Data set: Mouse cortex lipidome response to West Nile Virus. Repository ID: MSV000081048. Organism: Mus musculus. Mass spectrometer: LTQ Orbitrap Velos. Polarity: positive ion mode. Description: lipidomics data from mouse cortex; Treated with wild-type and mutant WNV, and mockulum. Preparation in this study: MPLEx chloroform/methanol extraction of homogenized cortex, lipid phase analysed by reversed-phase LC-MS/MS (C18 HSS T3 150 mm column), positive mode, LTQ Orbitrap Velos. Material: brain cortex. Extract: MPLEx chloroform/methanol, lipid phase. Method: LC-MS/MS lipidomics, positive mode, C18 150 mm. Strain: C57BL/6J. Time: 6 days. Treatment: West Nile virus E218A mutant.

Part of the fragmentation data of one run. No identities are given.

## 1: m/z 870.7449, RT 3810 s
183.9935:29 632.7147:15 650.6619:11 794.7188:100 795.7417:3 812.6713:62

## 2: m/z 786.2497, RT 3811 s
179.8229:25 183.9690:21 257.7481:11 275.3115:19 390.1544:20 391.3731:28 507.4748:24 533.3879:44 573.6550:8 641.4589:33 688.7112:36 710.8757:72 713.7920:29 726.5450:27 727.7872:50 739.8134:100 740.7988:35 749.7811:45 768.8376:25

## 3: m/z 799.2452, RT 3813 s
264.2952:27 265.2844:50 267.2285:6 376.4130:5 390.4116:9 546.3541:5 547.3231:14 548.3754:12 605.5785:17 607.4751:6 615.6653:9 616.7809:37 617.7558:95 618.7505:60 619.7865:100 620.8641:7 634.8100:14 635.7646:43 636.7742:20 637.7640:29 639.1326:14 740.8361:11 741.9126:7 756.8882:6 762.4447:6 767.7759:5 781.9091:13 782.6583:24

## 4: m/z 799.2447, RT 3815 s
264.3035:30 265.3053:54 266.3096:31 370.4376:4 547.3552:4 603.5441:3 605.8221:4 606.7317:3 614.6631:7 615.7551:20 616.7306:70 617.8016:60 618.6724:100 619.6931:15 620.8176:7 633.7598:5 634.7838:27 635.8174:25 636.7284:35 637.8013:2 738.5486:2 739.8409:4 740.7603:4 780.9680:4

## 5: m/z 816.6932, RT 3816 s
184.0857:88 185.0577:16 207.9824:5 221.1392:2 270.0804:7 284.2787:5 349.2883:10 372.3273:4 388.7568:2 426.2509:6 615.6068:3 619.6385:5 631.6495:100 637.7307:33 651.7694:3 654.9431:3 675.6119:9 693.6271:12 701.7903:6 718.4746:22 742.9474:4 756.9229:3 758.6866:8 773.5122:17 774.4564:5 780.9738:3 795.0460:6 798.6703:73

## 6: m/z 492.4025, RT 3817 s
119.9503:22 138.1527:48 256.1770:50 267.8746:26 349.4199:100 375.3261:67 449.2404:61 474.3763:50

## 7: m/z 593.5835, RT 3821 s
127.0779:3 141.1485:7 155.1461:3 169.1584:11 184.1820:3 213.1547:3 225.1671:11 253.2112:11 263.2284:12 267.3096:3 281.2537:25 309.2806:100 310.3840:28 327.3337:24 337.2682:5 353.3937:14 407.4381:8 465.4948:3 479.3183:3 481.4963:4 510.3877:3 521.0178:3 533.0803:3 537.2166:6 538.3675:3 557.6783:4 575.6299:16 579.5641:2

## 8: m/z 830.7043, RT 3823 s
184.0709:58 185.1018:4 252.0894:4 333.2581:2 343.7651:5 388.3423:3 394.4206:3 441.1964:3 473.5158:3 490.4312:2 491.5343:3 529.4872:7 537.1007:3 547.1984:5 589.7770:5 645.4711:5 668.8063:100 684.7047:5 688.7655:11 689.7699:25 767.5498:4 787.6249:19 788.7072:4 812.7583:15 813.3962:3

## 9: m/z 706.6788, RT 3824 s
140.9676:4 184.0727:100 264.2682:13 453.2177:8 504.3482:5 580.3621:12 667.3680:3

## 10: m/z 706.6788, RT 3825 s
211.1786:18 239.1884:9 327.2280:35 431.2699:24 453.0786:30 455.1995:12 463.3494:24 479.5736:55 489.5833:22 523.3998:6 556.0653:6 579.4178:81 580.4510:100 581.5682:92 587.8102:10 609.6283:46 629.6272:45 634.7865:9 639.3723:9 647.7023:9 649.6377:32 662.6989:18 664.7024:26 671.7197:18 688.8553:28

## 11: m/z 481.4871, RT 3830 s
388.4013:4 389.4413:3 390.3933:2 405.3468:3 407.3992:17 408.4948:3 425.4687:9 426.4304:72 427.4151:100 428.1913:3

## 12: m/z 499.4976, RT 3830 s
205.1900:17 226.1206:13 261.2009:24 391.4657:14 409.4115:11 455.3300:16 457.9719:8 481.4620:100 482.3105:15

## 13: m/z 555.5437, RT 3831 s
147.1798:25 273.0165:50 278.3071:28 381.8027:13 387.3370:14 398.4860:11 439.4521:27 447.5162:12 455.4281:20 499.3113:100 519.6783:12 539.1639:21

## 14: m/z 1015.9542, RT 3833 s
385.3841:7 386.3411:9 389.3130:16 403.1905:21 404.2814:7 416.2965:11 428.3329:11 551.4985:6 580.8700:6 628.6533:21 629.6244:51 630.6301:99 631.5330:51 634.6315:25 635.5486:29 636.5627:14 707.3210:7 708.5272:18 733.5996:16 734.5325:11 748.7039:7 760.2034:6 775.6250:7 955.7853:6 980.0511:11 997.1206:10 997.8026:100 998.4335:8

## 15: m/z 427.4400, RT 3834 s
103.0637:22 140.0647:19 168.1273:27 202.1980:36 209.1621:20 229.2211:27 230.2342:19 231.2699:45 258.2671:34 259.2142:28 267.3218:25 272.3332:39 286.3361:44 287.3326:90 300.2038:54 301.3202:100 313.2450:20 315.3797:79 328.2601:44 329.3519:88 342.3477:31 343.3600:62 351.3690:19 357.4118:58 371.3545:25 385.4406:42 407.3866:72 409.4001:24

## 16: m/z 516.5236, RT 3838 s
179.0923:22 211.1844:10 331.2267:11 408.4394:31 443.4904:20 498.5465:100

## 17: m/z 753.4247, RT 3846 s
339.9619:18 361.3227:32 379.3329:100 380.0357:3 736.3015:36

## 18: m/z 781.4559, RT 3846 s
184.0408:20 247.2641:26 255.1062:16 295.2388:5 389.3051:13 415.4992:14 423.5047:14 442.2732:9 443.4431:5 447.7080:6 539.1245:5 619.8728:24 637.7230:17 652.6425:10 657.5613:6 660.2104:7 721.6675:15 722.7195:28 725.1875:11 737.6146:51 738.6609:71 753.4285:41 764.3370:100

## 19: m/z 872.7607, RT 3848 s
184.0641:12 270.1665:7 312.3271:8 372.3829:7 393.1843:5 434.3792:6 438.4320:6 466.9018:6 471.8319:6 484.3725:6 485.1741:5 487.3524:5 506.4394:10 512.4156:6 588.2258:12 591.4470:5 598.3737:100 599.5975:47 689.5441:11 694.5177:7 748.9744:9 774.9828:6 802.8287:15 813.6118:10 815.7009:7 836.7146:13 854.9446:17 855.7227:16

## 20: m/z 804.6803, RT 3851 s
183.9721:52 341.2728:18 462.9345:11 520.4663:10 538.3323:24 545.5097:8 551.3512:11 553.1205:12 566.1765:9 572.2839:19 583.5111:6 622.6168:7 637.2714:8 651.6053:100 653.7722:14 662.3721:9 663.7754:11 667.5360:11 681.7181:8 717.0105:8 726.6355:7 733.6335:10 746.5200:7 760.7310:11 769.5479:6 774.8075:21 777.4319:7 786.7135:10

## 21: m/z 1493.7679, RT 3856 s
597.5208:21 623.5616:21 853.4277:4 870.8044:3 871.4818:82 872.6211:3 879.5784:6 895.5245:3 897.4324:100 1476.0857:2

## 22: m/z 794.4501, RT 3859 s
184.0730:4 252.2675:10 264.2677:100 282.2783:10 616.6360:3 632.6342:4

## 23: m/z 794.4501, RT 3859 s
264.2761:36 602.6656:5 614.6895:100 616.8424:13 631.6997:2 632.7598:45 640.6647:2 776.8191:3

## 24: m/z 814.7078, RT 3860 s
120.9659:10 124.9994:3 164.0079:11 184.0729:100 185.0768:3 207.9977:12 210.0005:2 424.3849:3 425.3904:3 607.5542:3 634.6451:6 651.5331:7 673.5143:30 771.4900:3 814.7040:3

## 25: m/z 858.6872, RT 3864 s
183.9864:100 207.9987:21 311.1901:3 402.6805:3 456.2867:3 480.0352:15 491.3675:3 574.5690:4 577.1080:3 590.2800:3 617.2123:2 651.5964:28 652.2931:4 673.5909:88 674.3590:7 701.1344:2 718.5594:3 734.5327:2 760.5701:27 761.8226:3 771.5975:77 798.5433:3 799.7136:3 803.2986:12 815.7346:8 822.6243:2 840.8928:5

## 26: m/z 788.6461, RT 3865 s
183.9927:58 364.2983:4 365.3528:5 367.3761:3 368.4024:5 369.3307:4 390.3013:2 391.4182:4 392.2973:68 393.3086:85 394.3089:47 395.3470:18 396.3602:35 397.3783:24 418.3837:3 419.3338:4 420.2863:16 421.3788:22 422.3276:11 424.4149:2 603.5311:10 647.6613:100 770.6726:54 771.6646:4

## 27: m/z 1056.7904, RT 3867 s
403.3559:2 406.3181:2 422.4762:2 430.2429:7 431.3892:2 649.5466:81 650.6147:3 651.5267:100 677.6268:2 747.6140:8 774.7462:2 1038.6315:3

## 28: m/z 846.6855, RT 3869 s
184.0238:100 447.0461:3 458.4438:4 460.4695:4 561.4420:3 562.4965:6 581.3800:5 594.3220:8 608.7839:4 612.2812:4 627.7192:6 720.3932:2 749.1112:5 762.5477:3 768.6707:3 797.9249:7 804.3962:4 809.4073:3 819.9158:5 828.6294:17 829.3676:4

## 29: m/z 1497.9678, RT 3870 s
573.5139:6 597.8218:7 598.5552:11 599.5482:29 600.5844:25 601.5559:6 623.4998:11 624.5948:25 625.6368:10 847.5220:11 848.4510:14 855.5560:10 871.3405:24 872.4965:34 873.5220:79 874.5636:100 875.5203:31 897.4850:56 898.5336:81 899.5143:76 900.5315:35 901.4828:17 923.6805:11 924.6086:7 925.5404:7 1357.0850:8 1479.0848:14 1480.1377:23

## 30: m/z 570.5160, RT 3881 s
285.2624:45 286.2552:52 294.3367:53 304.9910:48 341.4072:55 416.4679:81 450.3919:52 458.1219:43 511.9437:52 551.5529:66 553.6030:100
